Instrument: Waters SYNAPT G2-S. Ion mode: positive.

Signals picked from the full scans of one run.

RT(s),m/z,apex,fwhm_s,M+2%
886,300.213,3.5e2,36,-
886,214.250,3.5e2,27,-
886,391.203,3.5e2,41,-
886,440.169,3.2e2,14,-
886,357.092,3.2e2,20,-
887,803.641,5.7e2,12,-
887,429.233,5.0e2,35,-
889,829.720,5.8e2,8,-
889,764.205,5.0e2,14,-
889,275.091,4.8e2,21,-
889,332.181,3.9e2,9,-
889,308.021,3.2e2,72,-
890,363.304,4.8e2,23,-
890,357.007,4.6e2,22,-
890,797.731,4.3e2,12,-
890,637.295,3.8e2,50,-
890,310.125,3.6e2,18,-
890,206.116,3.1e2,12,-
891,644.482,3.8e2,12,-
891,158.095,3.3e2,12,-
892,147.009,5.7e2,43,-
892,210.071,5.0e2,82,-
892,690.187,4.6e2,16,-
892,417.159,3.9e2,8,-
892,308.181,3.0e2,16,-
892,637.458,2.9e2,7,-
892,631.105,2.8e2,18,-
893,810.730,3.6e2,7,-
893,744.544,3.3e2,16,-
893,283.171,3.3e2,19,-
894,603.526,4.5e2,6,-
894,327.377,4.4e2,41,-
894,663.442,4.1e2,13,-
894,361.066,3.8e2,26,-
894,801.242,3.3e2,7,-
894,263.097,3.3e2,25,-
894,430.433,3.1e2,30,-
894,706.609,3.0e2,38,-
894,415.076,2.8e2,15,-
895,335.136,3.6e2,21,-
895,360.330,3.5e2,8,-
895,529.509,3.4e2,46,-
895,416.145,3.0e2,14,-
896,204.099,3.3e2,7,-
896,313.152,3.0e2,9,-
896,340.370,2.9e2,10,-
897,316.080,4.6e2,16,-
897,830.714,3.6e2,13,-
897,354.280,3.0e2,38,-
897,286.306,2.8e2,6,-
898,387.126,4.3e2,16,-
898,267.996,4.1e2,8,-
898,303.084,3.2e2,10,-
898,276.103,2.9e2,8,-
898,364.136,2.8e2,26,-
899,682.569,5.9e2,21,-
899,332.183,4.8e2,28,-
900,329.099,4.6e2,47,-
900,180.060,4.5e2,61,-
900,332.302,4.3e2,11,-
900,658.502,3.5e2,54,-
900,151.114,3.3e2,23,-
900,111.090,3.1e2,11,-
900,402.213,3.0e2,9,-
901,843.679,5.0e2,13,-
901,237.071,4.8e2,51,-
901,340.373,4.0e2,8,-
901,349.132,4.0e2,34,-
901,377.091,3.8e2,67,-
901,241.176,2.9e2,8,-
902,227.180,4.9e2,15,-
902,603.523,4.6e2,24,-
902,357.058,4.3e2,9,-
902,505.095,4.3e2,14,-
902,240.060,3.5e2,44,-
902,118.064,3.4e2,36,-
902,579.656,3.3e2,7,-
902,540.437,3.1e2,8,-
902,430.158,3.0e2,7,-
903,664.451,3.7e2,20,-
903,337.136,3.3e2,10,-
903,815.628,3.2e2,9,-
903,345.149,3.2e2,29,-
903,593.435,2.9e2,18,-
905,693.601,5.2e2,14,-
905,361.067,4.6e2,9,-
905,600.458,4.5e2,35,-
905,185.060,4.3e2,29,-
905,277.114,3.6e2,35,-
905,260.089,3.4e2,8,-
905,360.382,3.3e2,16,-
906,765.505,5.5e2,12,-
906,324.179,4.3e2,18,-
906,752.629,4.2e2,30,-
906,275.089,4.2e2,16,-
906,512.409,4.1e2,29,-
907,393.239,4.4e2,6,-
907,417.161,3.2e2,8,-
907,161.024,2.8e2,13,-
908,523.593,4.4e2,21,-
908,371.097,4.0e2,12,-
908,746.551,3.7e2,18,-
908,371.059,3.2e2,28,-
908,540.152,3.2e2,9,-
908,637.456,2.8e2,19,-
909,400.135,3.8e2,31,-
910,387.120,5.1e2,32,-
910,765.514,3.2e2,51,-
911,327.198,3.9e2,9,-
911,368.420,3.8e2,29,-
911,352.209,3.6e2,48,-
911,332.350,3.2e2,22,-
911,253.223,3.1e2,18,-
912,652.563,3.7e2,24,-
912,303.083,3.6e2,25,-
913,222.071,5.7e2,37,-
913,318.070,4.1e2,13,-
913,277.112,3.8e2,20,-
913,693.592,3.7e2,7,-
913,800.613,3.6e2,24,-
913,824.750,3.5e2,7,-
913,158.094,3.4e2,49,-
913,391.204,3.2e2,16,-
913,210.049,3.0e2,26,-
914,765.631,5.1e2,7,-
914,838.226,4.1e2,22,-
914,707.120,3.8e2,59,-
914,163.040,3.7e2,9,-
914,209.087,3.6e2,16,-
914,846.685,3.2e2,34,-
915,416.107,3.7e2,46,-
916,822.744,3.5e2,24,-
916,286.306,3.2e2,19,-
916,578.654,3.2e2,9,-
916,644.483,3.0e2,25,-
916,744.552,2.9e2,20,-
916,225.120,2.8e2,6,-
917,706.128,5.1e2,10,-
917,361.069,4.3e2,5,-
917,615.445,3.6e2,44,-
917,279.100,3.0e2,25,-
918,614.474,4.7e2,13,-
918,264.080,3.9e2,13,-
918,275.045,3.1e2,41,-
918,177.111,3.1e2,15,-
918,249.139,3.0e2,21,-
919,289.086,3.9e2,43,-
921,651.565,3.6e2,8,-
921,243.130,3.6e2,26,-
921,267.119,3.6e2,13,-
921,300.214,3.1e2,13,-
922,247.037,5.4e2,58,-
922,227.107,5.2e2,8,-
922,237.071,4.6e2,22,-
922,431.080,4.0e2,32,-
922,664.448,3.7e2,30,-
922,332.945,3.4e2,7,-
922,311.164,2.8e2,9,-
923,817.654,4.4e2,25,-
923,324.080,3.9e2,16,-
923,623.296,3.2e2,29,-
923,337.137,3.1e2,10,-
924,645.459,4.4e2,10,-
924,652.562,3.8e2,25,-
924,190.141,3.4e2,42,-
924,415.077,3.3e2,19,-
924,801.626,3.0e2,17,-
924,844.674,2.9e2,13,-
925,310.197,5.1e2,39,-
925,162.089,4.0e2,48,-
925,310.126,3.9e2,24,-
925,838.775,3.8e2,29,-
925,353.126,3.2e2,27,-
925,125.106,3.0e2,10,-
925,354.280,2.9e2,27,-
925,563.495,2.8e2,7,-
925,823.745,2.8e2,9,-
925,690.189,2.8e2,17,-
926,316.085,5.5e2,17,-
926,290.069,3.7e2,14,-
926,324.179,3.7e2,19,-
926,407.331,3.4e2,29,-
926,401.979,3.3e2,14,-
926,580.288,3.2e2,58,-
926,430.435,2.9e2,21,-
926,702.527,2.8e2,7,-
927,242.280,4.7e2,21,-
927,258.076,4.5e2,26,-
927,364.136,3.7e2,8,-
927,151.113,3.6e2,16,-
927,540.155,3.2e2,10,-
927,209.161,2.8e2,6,-
927,212.162,2.8e2,16,-
928,166.084,4.1e2,80,-
928,688.508,3.6e2,6,-
928,197.079,3.1e2,8,-
928,482.397,2.9e2,12,-
928,233.044,2.8e2,12,-
929,313.155,5.8e2,17,-
929,333.055,5.8e2,47,-
929,600.459,4.9e2,18,-
929,614.472,4.4e2,10,-
929,349.134,3.0e2,8,-
930,277.115,3.8e2,12,-
931,472.444,4.2e2,24,-
931,416.107,4.1e2,8,-
931,190.141,3.8e2,18,-
931,703.532,3.5e2,18,-
931,374.373,3.5e2,36,-
931,810.744,3.3e2,6,-
931,333.059,3.3e2,10,-
931,332.352,3.1e2,17,-
931,328.117,3.0e2,11,-
931,286.069,2.9e2,25,-
932,460.468,5.9e2,6,-
932,332.304,5.6e2,36,-
932,413.260,4.9e2,16,-
932,825.766,4.0e2,16,-
932,831.666,3.6e2,16,-
932,332.110,2.9e2,14,-
933,343.988,4.6e2,29,-
933,227.107,4.6e2,9,-
933,570.449,3.7e2,60,-
933,348.085,3.3e2,10,-
934,764.208,4.0e2,44,-
934,335.136,3.3e2,33,-
934,345.092,3.1e2,4,-
934,124.963,3.1e2,47,-
935,373.180,4.1e2,60,-
935,296.128,3.9e2,48,-
935,615.444,3.5e2,11,-
935,283.171,3.1e2,30,-
935,778.646,3.0e2,13,-
935,361.088,2.9e2,13,-
935,280.094,2.8e2,12,-
937,780.141,5.6e2,22,-
937,408.357,4.2e2,67,-
937,286.307,2.8e2,23,-
938,393.244,5.6e2,39,-
938,135.079,5.5e2,24,-
938,688.509,3.0e2,8,-
938,240.061,3.0e2,13,-
938,265.021,2.9e2,15,-
938,667.556,2.9e2,17,-
939,152.068,4.5e2,212,-
939,283.047,4.3e2,13,-
939,706.119,3.9e2,14,-
939,163.041,3.4e2,22,-
940,531.524,3.3e2,33,-
941,799.245,5.3e2,14,-
941,308.022,2.7e2,7,-
942,404.090,5.6e2,27,-
942,253.224,4.5e2,90,-
942,118.064,3.2e2,11,-
943,780.145,4.4e2,6,-
943,389.092,4.2e2,30,-
943,403.407,3.9e2,23,-
943,291.991,3.2e2,9,-
943,829.654,2.7e2,19,-
944,204.099,3.4e2,12,-
944,337.137,3.1e2,7,-
945,333.055,5.5e2,11,-
945,577.117,5.0e2,31,-
945,371.101,3.1e2,10,-
946,275.094,5.4e2,10,-
946,440.170,3.5e2,28,-
947,693.599,3.9e2,24,-
947,267.071,3.2e2,6,-
947,308.108,3.1e2,5,-
947,482.399,3.1e2,14,-
947,824.759,3.0e2,16,-
949,414.164,3.7e2,24,-
949,251.097,3.5e2,34,-
949,578.652,2.8e2,16,-
950,277.114,5.1e2,21,-
950,337.140,3.0e2,10,-
951,283.048,4.2e2,10,-
951,404.093,4.2e2,14,-
951,199.178,4.0e2,16,-
951,332.297,3.0e2,11,-
951,249.138,2.9e2,9,-
953,236.087,5.0e2,66,-
953,387.121,4.4e2,26,-
953,253.116,3.9e2,17,-
953,814.599,3.0e2,8,-
953,836.756,2.8e2,8,-
954,838.222,4.3e2,84,-
954,402.216,2.9e2,17,-
954,374.337,2.8e2,21,-
955,690.188,4.2e2,58,-
955,285.214,3.4e2,30,-
955,618.339,3.2e2,6,-
955,263.095,3.1e2,5,-
955,280.091,2.8e2,20,-
956,360.332,4.3e2,31,-
956,308.182,3.7e2,21,-
956,571.421,3.2e2,11,-
956,722.499,2.8e2,11,-
957,240.059,4.1e2,24,-
957,702.524,3.6e2,34,-
957,430.434,3.5e2,26,-
958,368.420,5.1e2,32,-
958,764.633,5.0e2,14,-
958,181.131,4.2e2,20,-
958,529.509,3.3e2,34,-
958,429.234,3.1e2,15,-
958,815.643,3.0e2,14,-
958,490.049,2.8e2,15,-
959,424.196,5.9e2,9,-
959,316.084,5.7e2,26,-
959,502.490,5.2e2,37,-
959,275.044,3.7e2,28,-
959,147.009,3.6e2,10,-
959,229.047,3.4e2,58,-
959,361.089,3.1e2,11,-
959,260.088,3.0e2,19,-
959,447.132,2.9e2,15,-
959,253.140,2.8e2,8,-
959,441.292,2.8e2,13,-
959,430.150,2.8e2,12,-
960,327.378,4.8e2,37,-
960,752.627,4.2e2,18,-
960,407.331,4.0e2,6,-
960,520.131,3.7e2,34,-
960,324.081,3.4e2,25,-
960,333.064,2.8e2,6,-
961,363.369,5.6e2,38,-
961,667.579,5.2e2,24,-
961,659.471,3.8e2,25,-
961,615.443,3.4e2,7,-
961,339.123,3.4e2,9,-
961,822.743,3.2e2,24,-
962,185.060,4.3e2,37,-
962,210.050,3.3e2,25,-
962,457.154,3.1e2,53,-
963,275.090,4.4e2,20,-
963,571.589,3.7e2,11,-
963,163.040,3.7e2,45,-
963,577.123,3.7e2,10,-
963,195.109,3.0e2,9,-
964,338.158,5.5e2,20,-
964,415.077,4.5e2,32,-
964,243.131,4.2e2,45,-
964,253.045,3.8e2,9,-
964,746.550,3.2e2,18,-
964,364.136,2.9e2,14,-
966,122.079,5.4e2,7,-
966,208.094,5.3e2,41,-
966,209.088,5.2e2,7,-
966,209.161,4.9e2,8,-
966,843.670,4.2e2,26,-
966,765.511,3.7e2,34,-
966,644.486,3.5e2,54,-
966,291.990,2.8e2,15,-
967,349.133,4.9e2,23,-
967,324.178,4.6e2,25,-
967,681.484,3.5e2,51,-
967,186.056,3.3e2,8,-
967,329.042,3.0e2,11,-
967,225.121,3.0e2,22,-
968,365.105,5.5e2,51,-
968,637.296,4.9e2,63,-
968,348.084,4.5e2,10,-
968,387.126,3.5e2,5,-
968,206.079,3.4e2,11,-
968,355.365,3.3e2,8,-
968,371.097,3.3e2,30,-
968,764.622,3.2e2,10,-
968,391.203,3.1e2,26,-
968,183.191,2.9e2,22,-
969,261.073,5.4e2,31,-
969,394.435,5.2e2,29,-
969,197.078,4.1e2,11,-
969,360.122,3.9e2,20,-
969,831.674,3.4e2,21,-
969,165.112,3.4e2,13,-
969,374.336,3.0e2,10,-
969,333.059,2.8e2,9,-
969,578.118,2.8e2,13,-
970,352.105,5.2e2,19,-
970,304.081,4.9e2,15,-
970,345.149,4.1e2,34,-
970,277.114,3.6e2,22,-
970,841.657,3.6e2,10,-
970,749.532,3.5e2,16,-
970,337.139,3.2e2,9,-
971,682.570,5.4e2,36,-
971,792.664,5.2e2,6,-
971,178.131,4.2e2,83,-
971,663.443,3.8e2,26,-
971,539.164,3.1e2,12,-
971,710.196,3.0e2,11,-
972,294.168,5.3e2,20,-
972,324.982,4.7e2,10,-
972,614.474,4.3e2,101,-
972,346.306,4.2e2,63,-
972,316.080,4.1e2,9,-
972,252.121,3.8e2,13,-
972,237.075,3.3e2,9,-
972,703.538,3.2e2,13,-
